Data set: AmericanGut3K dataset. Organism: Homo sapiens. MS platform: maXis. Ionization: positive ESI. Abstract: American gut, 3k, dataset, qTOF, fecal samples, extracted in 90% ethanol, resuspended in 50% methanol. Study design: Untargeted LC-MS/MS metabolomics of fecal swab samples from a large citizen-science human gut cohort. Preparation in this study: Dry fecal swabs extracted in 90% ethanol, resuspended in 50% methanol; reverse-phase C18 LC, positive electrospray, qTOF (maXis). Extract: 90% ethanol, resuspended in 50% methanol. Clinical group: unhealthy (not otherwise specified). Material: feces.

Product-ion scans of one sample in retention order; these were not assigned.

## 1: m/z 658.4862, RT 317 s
93.0242[5%]  101.0957[6%]  115.0762[14%]  117.0891[100%]  175.1312[23%]  227.1436[6%]  233.1761[24%]  234.1777[6%]  291.2172[18%]  311.2303[6%]  343.1340[7%]  349.1830[10%]  357.1477[5%]  365.0425[6%]  407.2985[11%]  425.3018[10%]  541.0975[5%]  581.3046[6%]  617.0265[6%]  641.2363[6%]  655.2079[5%]  655.3499[7%]

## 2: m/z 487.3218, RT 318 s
109.0964[10%]  127.0707[9%]  131.0857[9%]  133.0976[15%]  215.1771[10%]  240.9849[11%]  247.1714[21%]  266.9441[10%]  353.2302[17%]  369.1262[9%]  405.1598[12%]  419.1731[18%]  426.1351[33%]  427.1372[10%]  436.2114[19%]  438.2057[12%]  444.1314[10%]  444.1622[9%]  449.1680[21%]  466.1423[10%]  484.2687[9%]  487.3210[100%]

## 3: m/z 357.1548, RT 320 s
125.1340[98%]  133.0666[65%]  141.0676[57%]  156.8874[50%]  161.0996[52%]  181.0946[70%]  195.1375[72%]  314.1847[37%]  314.2928[39%]  317.6556[48%]  331.1972[70%]  339.2318[41%]  355.2374[100%]  355.2744[39%]

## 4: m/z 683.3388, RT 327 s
153.0581[8%]  173.0961[8%]  175.1032[10%]  251.1761[10%]  307.2029[9%]  335.1647[9%]  336.1760[7%]  345.2110[7%]  357.0908[7%]  357.1467[72%]  357.2779[10%]  358.1441[27%]  359.1135[8%]  359.1489[9%]  371.1588[100%]  372.1637[10%]  387.1948[9%]  501.2639[9%]  566.2395[7%]  600.1710[9%]  681.3051[11%]  681.4652[9%]

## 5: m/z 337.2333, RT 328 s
91.0508[6%]  133.0651[7%]  201.8634[7%]  225.0532[5%]  228.1957[7%]  270.8571[5%]  317.1530[4%]  335.2049[5%]  337.2332[100%]

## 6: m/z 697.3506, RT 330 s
131.0721[8%]  135.0254[7%]  145.0169[7%]  219.1706[6%]  270.2839[7%]  327.1927[6%]  349.1774[13%]  357.1511[24%]  369.1403[5%]  371.1598[100%]  372.1679[14%]  373.1641[8%]  389.2212[5%]  407.1721[6%]  515.0394[10%]  518.2468[6%]  541.8224[9%]  663.1330[7%]  694.3918[6%]  695.0566[7%]  695.7212[6%]  697.3455[7%]

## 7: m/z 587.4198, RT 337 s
89.0583[6%]  133.0836[5%]  177.1111[2%]  199.1683[100%]  200.1724[14%]  201.1744[2%]  569.3882[18%]  570.3948[7%]  584.2841[2%]  587.4201[18%]

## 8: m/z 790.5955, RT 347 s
87.0423[52%]  89.0603[63%]  115.0737[32%]  117.0853[37%]  157.0979[44%]  175.1360[100%]  193.0116[37%]  199.1698[49%]  213.1649[35%]  254.8432[35%]  371.1682[33%]  385.1861[38%]  431.1943[48%]  454.2505[40%]  484.2669[52%]  672.3991[46%]  696.4839[48%]  747.3493[43%]  749.3607[37%]  773.5759[56%]  780.9398[44%]  788.4905[38%]

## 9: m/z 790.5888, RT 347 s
87.0408[11%]  173.0917[12%]  354.0723[11%]  365.1466[12%]  382.2356[11%]  385.1626[11%]  401.1628[12%]  402.1727[14%]  419.1866[14%]  438.0546[14%]  452.4519[15%]  454.2912[12%]  455.2872[23%]  466.3387[12%]  502.8604[12%]  552.2995[14%]  693.4581[14%]  693.4979[11%]  731.9154[15%]  751.4667[14%]  782.4236[15%]  790.5933[100%]

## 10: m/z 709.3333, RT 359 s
115.0663[7%]  166.0918[8%]  201.1548[7%]  214.1210[8%]  288.2030[9%]  295.2670[7%]  314.1305[10%]  339.2603[8%]  437.1848[8%]  438.7321[10%]  470.9525[8%]  486.9465[7%]  529.2922[9%]  535.2495[8%]  587.2728[8%]  589.2993[12%]  590.2980[10%]  649.3181[36%]  650.3260[7%]  651.6059[7%]  707.4527[9%]  709.3410[100%]

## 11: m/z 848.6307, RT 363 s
77.0315[20%]  117.0716[19%]  117.0890[61%]  144.0841[25%]  187.1390[18%]  197.1335[22%]  225.1227[23%]  233.1782[17%]  247.1583[23%]  277.9242[20%]  281.2578[18%]  385.1744[46%]  487.2162[20%]  552.3127[17%]  577.2379[18%]  637.4073[18%]  716.4935[17%]  804.5110[25%]  809.4788[21%]  832.6086[33%]  845.5150[24%]  848.6387[100%]

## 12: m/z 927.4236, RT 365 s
119.0857[11%]  129.0708[7%]  171.1153[8%]  184.1228[7%]  221.1265[7%]  289.6895[9%]  305.2298[10%]  349.1184[8%]  365.2442[7%]  579.1366[7%]  626.3354[11%]  627.3276[9%]  748.3679[7%]  846.4052[7%]  856.4879[10%]  867.4073[10%]  868.4197[11%]  881.0815[9%]  882.1742[10%]  884.2090[7%]  925.4400[18%]  927.4263[100%]

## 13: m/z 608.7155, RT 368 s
87.0409[30%]  89.0587[100%]  121.0637[20%]  133.0853[76%]  144.0766[29%]  155.0975[24%]  166.0894[27%]  177.1114[67%]  199.1234[31%]  209.1169[18%]  221.1357[40%]  227.1971[21%]  243.1526[34%]  247.2051[25%]  265.1564[23%]  291.2300[41%]  311.2013[21%]  451.2329[23%]  549.2995[19%]  603.0326[29%]  606.7217[27%]  607.0551[22%]

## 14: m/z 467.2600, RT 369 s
80.0544[6%]  95.0820[11%]  121.0613[7%]  121.0998[5%]  149.1334[6%]  154.9802[5%]  169.1213[6%]  175.0897[5%]  175.1164[7%]  212.9569[7%]  243.1148[6%]  265.2090[7%]  287.2003[11%]  327.2891[6%]  343.2541[5%]  347.2129[46%]  353.1628[5%]  389.2560[5%]  407.2313[16%]  408.2366[8%]  465.2869[12%]  467.2666[100%]

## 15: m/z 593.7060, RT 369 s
85.0997[50%]  87.0422[29%]  89.0585[85%]  121.0620[39%]  127.1495[19%]  133.0858[100%]  149.0958[18%]  155.1022[30%]  173.1312[17%]  177.1119[51%]  221.1364[75%]  232.1284[20%]  247.2030[24%]  256.1594[17%]  291.2286[30%]  451.2271[48%]  495.2675[17%]  572.0317[17%]  586.7026[18%]  588.0162[19%]  588.3654[32%]  589.0317[27%]

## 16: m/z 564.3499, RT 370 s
85.0997[32%]  89.0576[100%]  127.1459[24%]  133.0834[78%]  144.0813[16%]  146.0929[16%]  166.0884[54%]  177.1095[47%]  188.1007[17%]  199.1247[22%]  210.1196[20%]  221.1350[34%]  227.2040[22%]  232.1299[21%]  247.2049[27%]  291.2303[23%]  445.2502[16%]  479.2421[18%]  495.2604[16%]  557.3524[16%]  559.0059[24%]  564.3449[25%]

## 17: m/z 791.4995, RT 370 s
85.1009[4%]  87.0429[7%]  89.0574[21%]  133.0838[21%]  147.0793[6%]  165.0914[5%]  177.1097[20%]  188.1051[4%]  218.1216[4%]  227.2001[100%]  228.2026[14%]  247.2042[5%]  263.1402[5%]  265.1642[11%]  291.2313[17%]  573.3351[4%]  683.3972[4%]  782.4894[4%]  788.5314[21%]  789.0192[17%]  789.5278[15%]  791.5034[38%]

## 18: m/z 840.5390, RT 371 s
133.0837[2%]  227.2007[2%]  228.2046[3%]  639.3663[2%]  640.3608[1%]  836.5870[3%]  837.4970[3%]  837.5977[2%]  838.0049[4%]  838.5089[1%]  840.5379[100%]

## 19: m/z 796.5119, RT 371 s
89.0577[2%]  133.0861[3%]  177.1102[2%]  227.1989[4%]  228.2026[3%]  229.2055[1%]  595.3353[3%]  792.5627[2%]  793.4785[9%]  793.5562[1%]  793.9878[6%]  794.4774[3%]  796.5133[100%]

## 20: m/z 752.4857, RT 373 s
227.2014[2%]  228.2021[2%]  551.3048[4%]  749.4505[3%]  749.9560[2%]  750.4605[2%]  752.4858[100%]

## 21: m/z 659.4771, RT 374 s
89.0585[7%]  133.0842[7%]  177.1112[2%]  227.1999[100%]  228.2030[15%]  463.2534[2%]  641.4482[15%]  642.4501[5%]  659.4756[24%]

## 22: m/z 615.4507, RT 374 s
89.0592[5%]  133.0845[6%]  227.1998[100%]  228.2029[17%]  597.4210[12%]  598.4266[4%]  615.4496[12%]

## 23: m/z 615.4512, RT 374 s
89.0586[5%]  133.0852[5%]  227.1998[100%]  228.2038[15%]  597.4206[17%]  598.4236[6%]  615.4503[19%]

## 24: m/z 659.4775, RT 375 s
89.0587[5%]  133.0846[5%]  227.2001[100%]  228.2029[15%]  641.4486[10%]  642.4504[3%]  659.4749[14%]

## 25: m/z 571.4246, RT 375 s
89.0588[4%]  133.0849[5%]  177.1107[2%]  227.1998[100%]  228.2033[16%]  553.3958[19%]  554.3981[6%]  571.4243[13%]

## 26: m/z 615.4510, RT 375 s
89.0583[6%]  133.0849[5%]  227.2000[100%]  228.2025[16%]  597.4216[11%]  598.4266[4%]  615.4494[12%]

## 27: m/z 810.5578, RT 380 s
89.0603[26%]  121.0667[8%]  133.0856[22%]  165.0889[8%]  177.1143[8%]  191.1346[7%]  247.1983[7%]  291.2297[36%]  426.1573[7%]  449.3074[8%]  479.2992[7%]  531.3580[7%]  541.6448[7%]  551.2968[7%]  631.3402[10%]  729.3920[8%]  749.3745[9%]  806.5033[10%]  807.4255[12%]  807.5293[8%]  808.4834[8%]  810.5654[100%]

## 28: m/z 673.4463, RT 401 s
151.0338[4%]  155.0734[5%]  173.1293[4%]  179.1372[4%]  187.1561[5%]  242.2835[6%]  276.1463[5%]  284.2722[4%]  287.0382[4%]  290.2153[4%]  309.2800[4%]  310.1782[5%]  310.2829[4%]  312.2712[5%]  344.2328[4%]  376.1938[8%]  417.2947[5%]  476.3264[4%]  495.2403[4%]  499.2910[6%]  551.3188[4%]  673.4487[100%]

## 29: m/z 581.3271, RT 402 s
109.1039[5%]  121.9838[5%]  149.1336[11%]  177.1069[5%]  221.1491[6%]  227.2003[20%]  261.2559[6%]  283.2706[5%]  307.2483[7%]  325.2786[8%]  401.2607[6%]  451.2562[5%]  461.2848[19%]  463.3015[7%]  519.3203[9%]  521.3115[56%]  522.3167[16%]  523.3098[6%]  576.6186[6%]  577.8642[11%]  579.3501[25%]  581.3303[100%]

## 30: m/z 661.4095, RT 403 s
80.0541[5%]  89.0463[4%]  133.0840[4%]  146.0956[5%]  177.1140[9%]  187.1445[4%]  189.1210[4%]  227.1968[12%]  285.2552[4%]  289.2314[7%]  293.2053[5%]  305.2623[6%]  310.1893[5%]  343.2394[5%]  469.1969[5%]  486.9849[5%]  525.3349[8%]  585.3795[5%]  604.3726[4%]  641.5054[4%]  659.4186[5%]  661.4124[100%]

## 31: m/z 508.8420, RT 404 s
89.0585[22%]  93.0678[7%]  95.0828[9%]  117.0882[8%]  121.1015[7%]  133.0807[12%]  142.0253[13%]  181.0257[8%]  226.9417[11%]  227.1978[100%]  228.1454[8%]  228.2041[23%]  252.1676[8%]  255.2307[80%]  256.2377[16%]  327.2100[7%]  347.2890[8%]  384.3228[8%]  387.2535[10%]  447.2777[7%]  506.3192[8%]  507.2867[24%]

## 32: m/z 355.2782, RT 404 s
80.8765[13%]  95.0156[17%]  95.0821[12%]  99.0583[13%]  99.0781[21%]  101.0595[15%]  117.0750[23%]  124.1235[23%]  127.0941[20%]  135.1156[12%]  163.1456[18%]  168.8186[13%]  191.1881[20%]  217.1965[13%]  265.2259[22%]  277.2422[14%]  295.2149[16%]  313.2973[17%]  314.2898[15%]  331.2577[31%]  331.2984[100%]  332.3042[28%]

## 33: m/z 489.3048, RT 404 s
99.1163[5%]  107.0826[5%]  137.1281[6%]  157.1001[7%]  166.0911[9%]  170.0887[6%]  177.1069[9%]  199.1263[5%]  227.2076[11%]  255.2308[51%]  256.2416[12%]  325.2770[8%]  337.1544[5%]  353.2823[6%]  383.0356[8%]  399.2674[5%]  413.2904[9%]  414.2955[12%]  486.2758[10%]  487.2701[8%]  487.3588[100%]  489.3029[41%]

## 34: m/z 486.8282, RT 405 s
95.0828[4%]  110.0712[5%]  111.1198[8%]  137.1003[8%]  149.1369[5%]  159.1169[6%]  176.1431[6%]  211.1856[5%]  212.2070[5%]  221.1333[7%]  233.0804[8%]  245.2396[9%]  250.1417[6%]  255.2306[100%]  256.2350[5%]  258.2361[5%]  291.0334[6%]  333.1811[6%]  441.3198[6%]  484.3219[5%]  485.2662[37%]  485.3213[14%]

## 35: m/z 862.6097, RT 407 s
89.0593[5%]  133.0839[10%]  177.1122[6%]  253.2101[3%]  254.9944[2%]  255.2317[100%]  256.2357[8%]  639.3545[4%]  640.3559[2%]  862.6104[34%]

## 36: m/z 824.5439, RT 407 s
255.2258[3%]  595.3422[3%]  596.3442[1%]  820.5912[1%]  824.5441[100%]

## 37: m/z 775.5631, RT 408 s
89.0594[7%]  133.0830[7%]  177.1161[2%]  255.2311[100%]  256.2354[19%]  551.3080[3%]  757.5308[2%]  775.5634[14%]

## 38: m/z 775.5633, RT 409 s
89.0594[6%]  133.0854[5%]  177.1113[3%]  255.2310[100%]  256.2340[22%]  551.3031[2%]  757.5299[3%]  775.5629[16%]

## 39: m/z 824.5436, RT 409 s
255.2333[2%]  256.2325[4%]  257.2403[2%]  595.3355[2%]  820.5845[2%]  824.5441[100%]

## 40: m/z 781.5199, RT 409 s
779.5133[100%]  781.5215[11%]

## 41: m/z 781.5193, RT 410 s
779.5144[100%]  781.5197[10%]

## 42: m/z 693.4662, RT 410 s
691.4620[100%]  693.4671[10%]

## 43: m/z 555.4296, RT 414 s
89.0587[4%]  133.0846[3%]  255.2308[100%]  256.2346[18%]  537.3990[13%]  538.3999[5%]  555.4290[7%]

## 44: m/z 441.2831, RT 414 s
127.1101[1%]  159.0758[1%]  186.9904[1%]  231.0784[1%]  239.1466[1%]  245.1897[1%]  256.2356[1%]  274.7045[1%]  288.3385[1%]  332.9441[1%]  348.8171[1%]  383.2887[2%]  405.4556[1%]  407.2942[1%]  439.2621[1%]  439.5070[1%]  439.7300[1%]  441.2839[100%]

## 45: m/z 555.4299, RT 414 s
133.0840[4%]  255.2312[100%]  256.2345[16%]  537.3997[20%]  538.4069[5%]  555.4282[9%]

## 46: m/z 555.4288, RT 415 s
133.0854[4%]  177.1134[2%]  255.2310[100%]  256.2355[23%]  537.4017[17%]  538.4045[5%]  555.4277[6%]

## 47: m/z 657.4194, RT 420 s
109.0984[7%]  124.1201[6%]  146.0622[6%]  147.1165[6%]  175.1327[6%]  199.1368[6%]  215.0514[7%]  272.1244[6%]  313.2374[6%]  337.2363[6%]  351.1365[5%]  375.2858[8%]  413.1853[6%]  431.2265[5%]  487.3113[6%]  495.3801[6%]  519.2814[10%]  567.1118[6%]  593.4183[6%]  623.2847[7%]  654.4798[10%]  657.4179[100%]

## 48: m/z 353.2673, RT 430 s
77.0028[15%]  97.0987[7%]  99.0804[7%]  100.1192[9%]  117.0730[8%]  129.0764[10%]  131.0838[9%]  141.0999[7%]  147.0808[14%]  149.1328[7%]  167.1217[6%]  240.2318[9%]  296.2913[7%]  313.2907[21%]  314.2997[6%]  331.3005[74%]  332.3090[14%]  333.3071[8%]  335.2867[5%]  338.3246[7%]  349.3036[6%]  353.2628[100%]

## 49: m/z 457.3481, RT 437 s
105.0690[8%]  165.0900[8%]  173.0226[5%]  217.9500[8%]  243.1627[6%]  262.1521[6%]  265.3220[4%]  266.1401[7%]  307.2729[7%]  457.3509[100%]

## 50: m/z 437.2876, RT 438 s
95.0839[6%]  98.9814[100%]  113.1301[5%]  117.0867[5%]  117.9896[5%]  162.9061[5%]  191.1800[5%]  196.0320[7%]  197.2295[8%]  249.1891[7%]  265.0224[5%]  267.1738[8%]  286.0409[8%]  315.9458[6%]  317.2347[5%]  328.8141[5%]  359.2915[5%]  396.8706[6%]  397.2550[5%]  435.3094[18%]  435.3578[8%]  437.2939[54%]

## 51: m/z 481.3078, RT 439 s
81.0685[9%]  87.0440[5%]  89.0568[23%]  97.0986[5%]  133.0881[18%]  151.1506[7%]  166.0879[6%]  177.1120[14%]  184.0706[7%]  221.1318[7%]  228.2023[5%]  234.1429[5%]  254.1420[7%]  282.2332[8%]  283.2618[100%]  284.2498[12%]  309.1865[5%]  329.0197[7%]  465.3886[9%]  472.6726[5%]  479.5425[5%]  481.3078[59%]

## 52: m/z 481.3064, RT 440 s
85.1031[5%]  89.0585[23%]  95.0843[4%]  98.9777[5%]  102.0610[6%]  113.0568[9%]  131.0667[4%]  133.0835[6%]  147.0598[4%]  147.1137[4%]  171.1308[5%]  177.1073[4%]  195.1383[4%]  221.1356[4%]  221.2235[4%]  239.1476[5%]  283.2636[50%]  284.2665[8%]  285.2690[6%]  285.7064[4%]  470.3185[4%]  481.3074[100%]

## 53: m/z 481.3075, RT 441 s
87.0433[5%]  89.0601[2%]  95.0864[5%]  125.1306[5%]  173.1359[6%]  177.1102[4%]  184.8878[3%]  187.0826[5%]  221.1373[6%]  239.2409[4%]  240.2346[3%]  283.2636[51%]  284.2658[5%]  286.3235[3%]  303.2672[3%]  311.2878[4%]  398.2582[3%]  464.5193[3%]  466.0181[6%]  469.3191[2%]  479.3345[6%]  481.3069[100%]

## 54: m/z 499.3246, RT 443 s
84.0744[3%]  89.0567[6%]  98.9822[3%]  121.0174[3%]  136.0845[3%]  171.1253[3%]  177.1098[3%]  227.1996[4%]  241.8366[4%]  267.2085[3%]  268.2180[3%]  321.3549[4%]  357.0542[3%]  381.3383[3%]  441.3157[4%]  442.3315[3%]  453.3099[3%]  468.8661[4%]  481.2888[3%]  483.3619[4%]  497.3363[4%]  499.3248[100%]

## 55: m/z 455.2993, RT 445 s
144.9406[6%]  153.0003[8%]  160.9304[8%]  163.1488[6%]  188.1563[6%]  199.1643[7%]  201.9556[6%]  208.1735[8%]  221.9807[6%]  257.2689[7%]  269.3044[7%]  282.2800[6%]  287.1953[9%]  311.2981[6%]  323.2979[6%]  411.2534[6%]  415.7755[12%]  419.3372[7%]  452.3410[6%]  452.9171[7%]  453.2891[6%]  455.2964[100%]

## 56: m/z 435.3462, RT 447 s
98.9827[100%]  107.0831[6%]  116.9943[5%]  255.2277[14%]  287.8352[7%]  302.1225[8%]  373.7913[6%]  374.2153[9%]  377.2194[5%]  394.1624[7%]  397.2293[6%]  410.2497[7%]  433.2978[9%]

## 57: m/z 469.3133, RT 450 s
81.0670[1%]  137.1185[2%]  174.8618[2%]  208.0677[1%]  217.0727[1%]  232.0013[1%]  234.1720[1%]  262.8234[1%]  283.2657[2%]  323.9516[1%]  324.0478[1%]  411.3155[1%]  418.8304[2%]  425.3164[2%]  430.8917[1%]  448.3412[1%]  466.0559[1%]  466.3222[1%]  466.5367[3%]  467.5351[1%]  469.3129[100%]

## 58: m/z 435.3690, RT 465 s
98.9824[100%]  103.0525[5%]  116.9957[22%]  188.0706[9%]  212.1837[6%]  239.1411[8%]  267.1697[13%]  268.1725[5%]  311.1856[5%]  390.8095[5%]  409.2874[4%]  433.2975[6%]

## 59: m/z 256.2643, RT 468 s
256.2604[100%]  256.2952[13%]

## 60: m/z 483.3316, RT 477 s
87.0425[7%]  109.1025[6%]  227.2007[9%]  233.1734[6%]  240.8909[9%]  255.1384[6%]  335.2262[6%]  367.1242[8%]  437.3248[5%]  444.8326[6%]  463.2405[5%]  481.5536[8%]  483.3342[100%]

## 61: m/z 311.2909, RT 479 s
85.0959[8%]  109.0998[7%]  185.1337[10%]  216.0117[7%]  239.8971[7%]  293.1898[6%]  295.2765[6%]  309.1415[5%]  309.2772[13%]  311.2938[100%]

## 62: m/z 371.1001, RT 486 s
91.0567[22%]  135.1017[9%]  149.0505[11%]  167.0498[9%]  181.1555[7%]  222.9452[8%]  239.2347[7%]  248.9848[7%]  267.0044[21%]  267.9975[7%]  268.9790[12%]  278.9670[13%]  281.0499[19%]  285.0077[60%]  285.7893[11%]  286.0080[21%]  299.0606[10%]  355.0671[100%]  356.0284[10%]  356.0699[36%]  357.0646[11%]  371.0994[20%]

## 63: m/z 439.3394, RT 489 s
87.0415[1%]  98.9794[1%]  100.9879[1%]  109.0975[2%]  139.1093[1%]  162.9057[1%]  165.1308[1%]  213.0681[1%]  277.2737[2%]  283.2693[2%]  437.2534[1%]  439.3405[100%]
